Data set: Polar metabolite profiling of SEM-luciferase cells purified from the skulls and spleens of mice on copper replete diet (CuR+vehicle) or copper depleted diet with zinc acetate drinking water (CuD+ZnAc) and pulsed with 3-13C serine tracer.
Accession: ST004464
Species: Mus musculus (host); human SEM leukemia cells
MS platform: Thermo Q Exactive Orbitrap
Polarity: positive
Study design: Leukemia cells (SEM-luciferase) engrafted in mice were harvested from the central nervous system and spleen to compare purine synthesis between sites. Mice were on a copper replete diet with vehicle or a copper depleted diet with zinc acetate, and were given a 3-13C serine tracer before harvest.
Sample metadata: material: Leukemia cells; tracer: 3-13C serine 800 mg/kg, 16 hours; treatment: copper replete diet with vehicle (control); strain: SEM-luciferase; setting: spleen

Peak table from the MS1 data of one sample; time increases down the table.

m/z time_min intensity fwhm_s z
377.307 3.24 1.6e5 31 -
417.975 3.24 1.6e5 8 -
492.955 3.24 1.5e5 13 -
123.040 3.24 1.5e5 5 -
159.157 3.24 1.5e5 16 -
410.351 3.24 1.5e5 11 -
131.033 3.26 4.8e5 14 -
127.086 3.26 4.5e5 7 -
818.900 3.26 3.0e5 41 -
100.039 3.26 3.0e5 10 -
75.055 3.26 2.8e5 52 -
621.406 3.26 2.4e5 46 -
186.075 3.26 2.3e5 34 -
104.107 3.26 2.1e5 10 -
72.080 3.28 2.0e5 51 -
222.119 3.28 1.9e5 10 -
152.033 3.28 1.5e5 59 -
240.191 3.28 1.4e5 22 -
268.096 3.30 6.5e5 24 -
163.147 3.30 1.3e5 17 -
150.054 3.32 1.7e5 21 -
445.309 3.32 9.2e4 13 -
283.181 3.36 2.0e5 96 -
793.525 3.36 1.9e5 24 -
258.162 3.36 1.6e5 30 -
366.354 3.36 9.9e4 8 -
90.658 3.36 9.9e4 17 -
181.089 3.38 3.3e5 24 -
150.026 3.38 3.1e5 125 -
402.983 3.38 1.8e5 45 -
709.481 3.38 1.5e5 6 -
368.406 3.38 1.5e5 24 -
144.065 3.38 1.3e5 15 -
181.158 3.38 1.2e5 9 -
151.097 3.39 4.7e5 7 -
156.076 3.39 2.6e5 28 -
155.081 3.39 1.8e5 8 -
116.106 3.39 1.7e5 38 -
154.049 3.39 1.7e5 57 -
103.086 3.39 1.7e5 10 -
138.054 3.39 1.5e5 42 -
180.174 3.39 1.2e5 17 -
199.143 3.39 1.1e5 28 -
94.045 3.41 1.7e5 16 -
156.137 3.41 1.3e5 16 -
380.318 3.41 1.2e5 31 -
216.156 3.41 1.2e5 14 -
156.149 3.41 1.0e5 10 -
198.086 3.43 2.1e5 49 -
157.133 3.43 1.3e5 10 -
163.132 3.43 9.9e4 8 -
173.132 3.45 1.4e5 7 -
343.097 3.47 4.2e5 28 -
336.009 3.47 3.3e5 79 -
136.039 3.47 2.8e5 34 -
239.171 3.47 2.6e5 17 -
191.142 3.47 1.5e5 51 -
152.047 3.47 1.3e5 7 -
773.592 3.47 1.3e5 26 -
210.183 3.47 1.2e5 7 -
200.127 3.47 1.2e5 65 -
156.101 3.47 1.1e5 8 -
241.150 3.49 7.8e5 23 -
366.986 3.49 3.4e5 8 -
148.086 3.49 2.7e5 13 -
364.971 3.49 2.4e5 10 -
232.077 3.49 1.8e5 14 -
413.754 3.49 1.3e5 10 -
378.150 3.49 1.2e5 44 -
421.937 3.49 1.1e5 15 -
838.600 3.51 1.8e5 21 -
337.315 3.53 2.1e5 62 -
836.885 3.53 1.0e5 11 -
239.123 3.55 1.6e5 15 -
355.323 3.55 1.5e5 61 -
87.399 3.55 1.3e5 31 -
202.107 3.57 6.4e5 56 -
427.049 3.57 2.0e5 32 -
162.075 3.57 1.6e5 29 -
326.994 3.57 1.6e5 39 -
215.136 3.57 1.6e5 52 -
172.060 3.57 1.3e5 13 -
137.045 3.59 7.8e5 23 -
369.332 3.59 3.1e5 24 -
240.191 3.59 1.3e5 60 -
556.408 3.59 1.3e5 9 -
484.224 3.59 1.2e5 13 -
496.310 3.59 1.0e5 13 -
156.149 3.59 9.4e4 7 -
229.150 3.61 3.0e5 28 -
297.123 3.61 1.3e5 61 -
123.080 3.61 1.3e5 34 -
432.254 3.61 1.2e5 13 -
244.148 3.61 1.1e5 23 -
156.138 3.61 1.0e5 11 -
284.285 3.62 1.9e5 65 -
157.096 3.62 1.5e5 20 -
295.215 3.62 1.3e5 20 -
143.081 3.64 3.9e5 24 -
109.101 3.64 1.7e5 88 -
181.158 3.64 1.0e5 14 -
283.069 3.66 2.2e5 79 -
285.196 3.66 1.5e5 10 -
90.658 3.66 7.9e4 8 -
238.085 3.68 1.6e5 67 -
324.275 3.68 1.6e5 26 -
246.128 3.68 1.5e5 24 -
114.054 3.68 1.4e5 37 -
682.453 3.68 1.4e5 22 -
210.132 3.68 1.3e5 9 -
135.080 3.68 1.1e5 14 -
135.101 3.68 9.9e4 14 -
321.301 3.68 9.5e4 9 -
709.457 3.68 9.0e4 9 -
311.025 3.70 1.5e5 22 -
419.090 3.70 1.2e5 22 -
781.561 3.70 1.2e5 7 -
207.111 3.70 1.1e5 28 -
343.279 3.70 1.1e5 29 -
282.106 3.70 1.0e5 10 -
413.946 3.72 3.3e5 13 -
414.208 3.72 1.7e5 60 -
748.584 3.72 1.7e5 25 -
131.085 3.72 1.4e5 40 -
334.296 3.72 1.2e5 57 -
182.080 3.72 1.1e5 7 -
247.160 3.72 1.0e5 6 -
198.112 3.72 9.3e4 9 -
90.066 3.72 8.6e4 13 -
718.540 3.74 1.2e5 16 -
118.065 3.76 6.9e5 36 -
103.054 3.76 4.7e5 30 -
158.117 3.76 2.2e5 38 -
282.269 3.76 2.1e5 82 -
271.087 3.76 1.7e5 36 -
199.116 3.76 1.5e5 14 -
111.081 3.78 5.1e5 28 -
118.088 3.78 2.8e5 14 -
144.080 3.78 2.2e5 33 -
492.955 3.78 1.5e5 18 -
173.132 3.78 1.3e5 76 -
175.115 3.78 1.2e5 25 -
751.514 3.78 1.1e5 7 -
128.101 3.80 8.0e5 29 -
334.099 3.80 5.0e5 25 -
152.107 3.80 1.9e5 26 -
165.017 3.80 1.8e5 53 -
506.224 3.80 1.5e5 44 -
158.089 3.80 1.5e5 26 -
295.142 3.80 1.5e5 86 -
184.132 3.80 1.3e5 26 -
502.213 3.80 1.3e5 21 -
362.141 3.80 1.3e5 62 -
178.158 3.80 1.2e5 33 -
459.041 3.80 1.2e5 6 -
454.108 3.82 1.3e5 9 -
339.011 3.82 1.1e5 14 -
306.070 3.82 1.0e5 6 -
196.096 3.83 1.1e5 24 -
164.066 3.83 1.1e5 13 -
91.054 3.83 9.9e4 20 -
166.093 3.85 1.8e5 7 -
120.044 3.85 1.7e5 126 -
166.080 3.85 1.5e5 10 -
271.037 3.85 1.4e5 17 -
285.196 3.85 1.3e5 43 -
157.133 3.85 1.2e5 24 -
107.049 3.85 8.5e4 14 -
340.332 3.87 2.8e5 68 -
256.041 3.87 2.1e5 18 -
138.066 3.87 1.5e5 23 -
556.408 3.87 1.3e5 22 -
483.378 3.87 1.2e5 18 -
144.101 3.87 1.0e5 9 -
156.137 3.87 9.7e4 9 -
457.277 3.87 9.6e4 14 -
190.085 3.89 2.3e5 33 -
295.215 3.89 1.5e5 37 -
131.049 3.89 1.4e5 30 -
772.553 3.89 1.3e5 32 -
796.510 3.89 1.3e5 36 -
270.307 3.89 1.1e5 23 -
239.123 3.89 1.0e5 21 -
290.231 3.89 9.9e4 15 -
709.483 3.89 9.1e4 10 -
136.086 3.91 3.9e5 17 -
140.081 3.91 3.9e5 22 -
154.097 3.91 2.2e5 7 -
110.071 3.91 2.0e5 10 -
241.023 3.91 1.8e5 8 -
179.092 3.91 1.4e5 25 -
115.086 3.91 1.3e5 11 -
262.157 3.93 2.9e5 25 -
271.219 3.93 1.4e5 62 -
445.151 3.93 1.3e5 7 -
142.122 3.93 1.2e5 11 -
174.127 3.93 1.2e5 28 -
213.158 3.93 1.0e5 32 -
791.935 3.95 4.4e5 20 -
310.298 3.95 3.3e5 68 -
256.257 3.95 2.7e5 80 -
125.082 3.95 1.6e5 9 -
328.991 3.95 1.2e5 25 -
182.189 3.95 1.1e5 9 -
443.015 3.95 1.1e5 9 -
239.061 3.95 1.1e5 15 -
156.101 3.95 8.7e4 7 -
413.946 3.97 3.1e5 13 -
417.985 3.97 2.6e5 82 -
299.246 3.97 1.1e5 16 -
164.143 3.97 1.0e5 13 -
493.950 3.99 8.6e4 10 -
793.524 3.99 8.4e4 8 -
199.116 4.01 8.5e4 8 -
354.988 4.03 2.0e5 18 -
247.160 4.03 9.6e4 10 -
182.080 4.03 8.7e4 11 -
415.015 4.05 1.4e5 8 -
183.076 4.05 8.0e4 8 -
125.070 4.06 5.0e5 22 -
396.958 4.06 2.2e5 75 -
502.213 4.06 1.2e5 33 -
682.453 4.06 1.1e5 30 -
163.132 4.06 1.1e5 6 -
207.015 4.06 1.0e5 7 -
210.111 4.06 8.8e4 9 -
217.067 4.08 1.3e5 41 -
228.095 4.08 1.1e5 18 -
311.210 4.08 1.1e5 22 -
180.174 4.08 1.0e5 15 -
128.143 4.08 9.5e4 7 -
323.001 4.08 9.5e4 13 -
314.184 4.08 7.5e4 11 -
297.230 4.10 1.5e5 8 -
413.759 4.10 1.5e5 45 -
171.076 4.10 1.1e5 6 -
414.021 4.12 3.2e5 22 -
449.943 4.12 1.1e5 16 -
204.109 4.14 3.7e5 25 -
201.086 4.14 3.2e5 23 -
321.301 4.14 1.6e5 32 -
414.214 4.14 1.6e5 21 -
136.111 4.14 1.3e5 52 -
290.231 4.14 1.0e5 11 -
181.158 4.14 9.4e4 14 -
244.148 4.14 9.4e4 24 -
299.247 4.14 7.7e4 11 -
73.076 4.18 5.3e5 8 -
127.086 4.18 1.5e5 9 -
154.097 4.18 1.4e5 16 -
121.068 4.18 1.2e5 8 -
372.328 4.18 1.1e5 10 -
146.164 4.18 9.7e4 15 -
182.190 4.18 9.5e4 14 -
771.576 4.20 7.5e4 7 -
146.980 4.22 7.2e5 72 -
414.006 4.22 7.1e5 26 -
222.094 4.22 2.5e5 15 -
413.938 4.22 2.3e5 25 -
356.262 4.22 1.3e5 25 -
112.095 4.22 1.2e5 37 -
340.341 4.22 9.6e4 10 -
142.062 4.24 1.7e5 16 -
116.143 4.24 8.0e4 10 -
395.973 4.26 1.8e5 38 -
527.401 4.26 1.1e5 16 -
445.309 4.26 1.0e5 46 -
89.995 4.28 8.1e5 67 -
144.101 4.28 5.0e5 34 -
90.108 4.28 3.2e5 55 -
417.974 4.28 2.5e5 15 -
90.106 4.28 2.4e5 40 -
103.500 4.28 2.0e5 76 -
413.753 4.28 1.6e5 40 -
90.217 4.28 1.6e5 39 -
296.247 4.28 1.4e5 20 -
231.093 4.28 1.1e5 20 -
199.143 4.28 8.5e4 14 -
483.378 4.29 1.2e5 13 -
145.985 4.29 1.0e5 18 -
350.141 4.29 1.0e5 8 -
460.950 4.29 9.4e4 8 -
796.553 4.29 8.0e4 8 -
448.208 4.31 8.2e4 8 -
413.961 4.33 8.2e5 41 -
85.028 4.33 3.8e5 24 -
814.941 4.33 2.0e5 48 -
186.075 4.33 1.5e5 38 -
222.145 4.33 9.9e4 18 -
326.291 4.33 8.9e4 9 -
173.091 4.35 3.2e5 26 -
204.136 4.35 1.5e5 11 -
182.080 4.35 1.5e5 20 -
102.091 4.35 1.3e5 24 -
140.034 4.35 9.5e4 9 -
311.210 4.35 8.5e4 7 -
87.399 4.35 8.1e4 7 -
205.118 4.37 2.5e5 15 -
94.045 4.37 1.9e5 43 -
151.096 4.37 1.4e5 8 -
144.174 4.37 1.2e5 15 -
134.106 4.37 1.1e5 18 -
156.065 4.37 1.0e5 9 -
228.118 4.37 1.0e5 10 -
216.156 4.37 9.7e4 6 -
748.584 4.37 8.9e4 13 -
90.218 4.37 8.4e4 16 -
103.038 4.37 8.2e4 11 -
213.096 4.37 7.5e4 8 -
202.070 4.39 7.1e5 18 -
528.040 4.39 2.6e5 36 -
138.121 4.39 1.8e5 32 -
124.039 4.39 1.3e5 37 -
156.101 4.39 1.2e5 11 -
427.048 4.39 1.2e5 30 -
398.955 4.41 7.6e5 10 1
209.090 4.41 1.8e5 24 -
204.042 4.41 1.3e5 18 -
168.157 4.41 1.3e5 16 -
213.121 4.41 1.1e5 10 -
338.143 4.41 1.0e5 7 -
121.028 4.41 9.7e4 26 -
313.225 4.41 9.5e4 18 -
345.070 4.43 7.1e5 8 1
330.046 4.43 3.5e5 10 -
537.158 4.43 1.2e5 15 -
178.158 4.45 1.2e5 6 -
358.184 4.45 1.1e5 18 -
301.037 4.47 8.3e5 15 -
142.049 4.47 1.7e5 23 -
119.085 4.47 1.7e5 6 -
98.984 4.47 1.5e5 7 -
150.127 4.47 1.5e5 72 -
421.295 4.47 1.2e5 9 -
152.070 4.47 1.2e5 32 -
756.521 4.47 1.1e5 18 -
76.075 4.49 4.2e5 18 -
750.375 4.49 2.7e5 40 1
350.994 4.49 2.2e5 28 -
127.015 4.49 1.7e5 6 -
535.057 4.49 1.7e5 30 -
543.998 4.49 1.5e5 9 -
904.562 4.49 1.3e5 17 -
432.254 4.49 1.2e5 18 -
217.094 4.49 1.0e5 6 -
118.081 4.51 5.7e5 5 -
354.971 4.51 4.6e5 162 -
473.980 4.51 2.9e5 31 -
205.119 4.51 2.7e5 8 -
199.143 4.51 1.2e5 25 -
203.102 4.51 1.1e5 8 -
255.037 4.52 7.8e5 3 -
204.131 4.52 6.3e5 28 -
162.075 4.52 5.0e5 20 -
168.011 4.52 4.6e5 14 -
364.971 4.52 2.6e5 38 -
705.552 4.52 2.4e5 25 -
571.993 4.52 2.3e5 40 -
207.016 4.52 2.2e5 33 -
118.051 4.52 1.9e5 8 -
492.955 4.52 1.9e5 33 -
512.382 4.52 1.6e5 61 -
718.504 4.52 1.4e5 25 -
84.508 4.52 1.3e5 10 -
838.601 4.52 1.1e5 8 -
156.138 4.52 1.1e5 8 -
832.553 4.52 1.1e5 10 -
142.086 4.52 1.0e5 23 -
730.539 4.52 9.3e4 8 -
152.056 4.54 6.4e5 17 -
194.084 4.54 3.0e5 22 -
192.086 4.54 2.6e5 21 -
403.096 4.54 2.4e5 82 -
339.011 4.54 1.8e5 24 -
193.001 4.54 1.5e5 28 -
347.081 4.54 1.4e5 17 -
333.285 4.54 1.3e5 28 -
210.183 4.54 1.2e5 15 -
214.069 4.54 1.0e5 13 -
202.034 4.56 2.0e5 34 -
159.148 4.56 1.6e5 11 -
496.909 4.56 1.6e5 37 -
472.310 4.56 1.5e5 45 -
112.075 4.58 1.9e5 34 -
838.885 4.58 1.7e5 30 -
188.127 4.58 1.4e5 11 -
283.028 4.58 1.2e5 16 -
118.077 4.60 4.3e5 7 -
261.123 4.60 1.9e5 45 -
750.510 4.60 1.9e5 22 -
439.357 4.60 1.4e5 31 -
191.142 4.60 1.3e5 30 -
164.066 4.60 9.6e4 22 -
150.057 4.62 5.2e5 5 -
477.921 4.62 4.6e5 22 -
319.006 4.62 3.8e5 24 -
451.911 4.62 3.4e5 32 -
218.135 4.62 3.1e5 34 -
560.012 4.62 3.0e5 23 -
158.190 4.62 2.7e5 28 -
